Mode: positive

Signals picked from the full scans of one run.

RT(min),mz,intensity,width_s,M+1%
0.19,145.936,3.9e1,5,-
0.22,186.962,5.2e1,7,-
0.23,182.975,4.4e1,6,-
0.31,182.978,4.8e1,17,-
0.38,186.964,5.7e1,13,-
0.42,145.938,4.9e1,10,-
0.51,145.936,4.8e1,12,-
0.52,186.962,4.6e1,4,-
0.63,158.011,5.2e1,6,-
0.64,118.948,5.2e1,37,-
0.65,135.949,4.5e1,5,-
0.68,112.117,5.6e1,4,-
0.70,100.029,5.4e1,4,-
0.70,129.144,4.9e1,5,-
0.71,114.992,1.3e2,4,-
0.71,123.047,7.4e1,4,-
0.71,312.926,7.3e1,4,-
0.71,105.008,5.3e1,4,-
0.71,638.883,4.6e1,3,-
0.71,130.023,4.4e1,4,-
0.71,129.033,4.3e1,3,-
0.72,182.969,1.9e2,3,-
0.72,125.992,1.8e2,4,-
0.72,128.024,1.7e2,5,-
0.72,151.041,1.6e2,4,-
0.72,224.999,1.2e2,4,-
0.72,149.960,1.0e2,4,-
0.72,214.923,9.3e1,3,-
0.72,263.941,8.8e1,3,-
0.72,265.939,8.7e1,2,-
0.72,201.982,7.6e1,4,-
0.72,267.939,5.4e1,3,-
0.72,413.879,5.2e1,3,-
0.72,153.956,4.3e1,4,-
0.72,105.968,3.6e1,4,-
0.73,225.995,1.0e2,3,-
0.73,268.955,8.0e1,3,-
0.73,151.957,5.8e1,4,-
0.73,222.915,5.2e1,3,-
0.73,255.944,4.9e1,4,-
0.78,1396.289,1.3e2,2,-
0.79,878.575,1.9e2,3,-
0.79,962.531,1.4e2,4,-
0.79,1095.435,1.3e2,2,-
0.79,294.853,1.3e2,2,-
0.79,462.773,9.3e1,3,-
0.79,546.737,1.5e2,3,-
0.80,868.552,1.4e2,3,-
0.80,616.670,1.4e2,4,-
0.84,275.856,1.4e2,2,-
0.84,381.087,9.2e1,2,-
0.84,348.785,5.6e1,4,-
0.85,174.901,1.9e2,6,-
0.85,320.971,4.3e1,3,-
0.85,105.117,1.3e2,3,-
0.85,104.361,8.9e1,3,-
0.85,270.207,6.8e1,3,-
0.86,102.058,1.0e2,4,-
0.86,131.058,8.0e1,4,-
0.87,159.082,2.0e2,3,-
0.87,214.067,1.7e2,2,-
0.87,176.110,1.4e2,2,-
0.87,252.022,5.2e1,3,-
0.87,219.035,4.1e1,3,-
0.89,564.213,6.3e1,2,-
0.90,605.024,4.6e1,5,-
0.91,323.079,1.6e2,2,-
0.91,482.027,1.0e2,5,-
0.92,459.187,1.9e2,2,-
0.92,824.150,1.2e2,3,-
0.93,261.044,1.9e2,2,-
0.93,1065.313,1.9e2,2,-
0.93,127.046,1.7e2,3,-
0.93,837.135,1.6e2,3,-
0.93,279.054,1.4e2,3,-
0.93,739.161,1.3e2,2,-
0.93,384.084,1.1e2,3,-
0.93,145.056,1.0e2,4,-
0.93,272.120,9.8e1,2,-
0.93,343.130,8.1e1,2,-
0.93,203.154,8.0e1,4,-
0.93,176.115,6.2e1,5,-
0.93,134.054,4.2e1,4,-
0.94,177.046,1.8e2,2,-
0.94,141.024,1.7e2,3,-
0.94,182.038,1.5e2,2,-
0.94,337.093,1.2e2,5,31
0.94,163.065,9.2e1,3,-
0.94,307.086,8.0e1,5,-
0.94,348.080,7.9e1,2,-
0.94,189.046,7.7e1,5,-
0.94,573.092,7.1e1,4,-
0.94,115.044,6.4e1,4,-
0.94,129.025,6.2e1,4,-
0.94,157.023,5.9e1,4,-
0.94,397.049,5.4e1,6,-
0.94,702.067,5.1e1,3,-
0.94,258.113,5.0e1,3,-
0.94,302.141,4.9e1,3,-
0.94,143.041,4.2e1,4,-
